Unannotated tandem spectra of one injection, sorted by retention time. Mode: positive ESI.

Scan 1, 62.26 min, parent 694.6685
184.0468   10
185.1286   5
186.0270   3
309.2581   31
310.2197   12
311.2844   30
388.3258   3
423.4364   6
547.6136   3
571.6422   3
634.9731   5
674.8098   3
676.7346   100
677.6740   15

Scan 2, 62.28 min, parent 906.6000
184.0767   100
283.1290   12
594.6722   17
605.7252   23
633.7253   13
646.6799   28
649.7471   11
650.6756   10
770.6898   20
821.6127   36
847.0031   10
847.7615   46
888.8811   28
889.8115   16

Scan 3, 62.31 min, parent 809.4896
184.0278   5
339.9691   11
417.4602   46
435.4506   100
537.5486   3
749.5900   7
750.5770   4
792.3631   13

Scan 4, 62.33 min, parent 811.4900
184.0225   67
417.4195   46
418.4442   36
419.4735   40
435.4547   100
436.4655   77
437.4626   94
537.5283   30
630.6724   32
631.6686   18
751.5986   81
752.6082   46
793.6542   20
794.4911   35

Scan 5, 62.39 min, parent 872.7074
184.0341   100
575.5341   6
599.5816   4
601.5941   5
608.5447   5
615.5717   3
687.7767   12
710.8107   8
757.6556   4
771.5999   5
785.4378   4
813.6971   6
854.7366   7
855.7972   11

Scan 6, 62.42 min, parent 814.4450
184.0420   80
339.2850   14
364.2702   12
390.2521   9
392.2852   62
420.2791   22
423.3945   30
476.4103   100
628.5899   10
629.5836   78
755.5994   12
795.7570   11
796.7294   36
797.7133   23

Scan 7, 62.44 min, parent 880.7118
184.0065   100
578.5807   9
579.5441   33
580.5909   7
581.5870   10
604.5403   16
605.6653   22
607.6608   17
621.5273   10
739.7557   32
793.5329   12
821.7501   34
862.7453   9
863.6888   16

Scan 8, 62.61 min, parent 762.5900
183.9938   100
185.0060   20
185.9906   8
378.3780   2
577.5381   47
621.6473   13
744.7069   2

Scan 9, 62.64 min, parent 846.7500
184.0067   100
184.9403   13
235.9763   3
547.5568   3
549.5123   4
575.5165   15
661.6538   22
705.6885   8
731.5311   4
787.7028   3
827.7574   6
828.7988   13
829.7377   4

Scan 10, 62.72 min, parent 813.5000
183.9995   78
208.0134   17
435.4729   9
436.4601   20
437.5281   37
438.4481   9
605.6674   11
627.6027   12
628.5856   100
725.5585   10
753.6173   25
754.5873   9
795.8489   24
796.5926   9

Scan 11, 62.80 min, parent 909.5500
283.0078   19
287.0135   4
625.4894   3
627.6147   11
649.5651   100
650.2780   3
651.6461   2
667.7125   4

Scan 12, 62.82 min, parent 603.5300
135.0169   9
149.1294   8
247.1822   20
263.2581   14
265.2305   100
267.2725   13
319.2724   25
321.2063   24
333.1993   14
339.2465   16
341.2809   72
529.5065   27
585.6021   26
586.4948   11

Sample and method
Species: Homo sapiens
Instrument: LTQ Orbitrap Velos
Preparation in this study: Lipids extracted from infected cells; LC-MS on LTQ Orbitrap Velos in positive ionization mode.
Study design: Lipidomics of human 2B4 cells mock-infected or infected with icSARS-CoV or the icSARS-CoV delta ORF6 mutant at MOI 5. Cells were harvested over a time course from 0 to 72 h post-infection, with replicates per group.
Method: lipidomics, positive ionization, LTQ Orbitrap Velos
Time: 24 h post-infection
Material: cells
Dose: MOI 5
Treatment: icSARS-CoV delta ORF6 mutant infection
Strain: 2B4
Dataset: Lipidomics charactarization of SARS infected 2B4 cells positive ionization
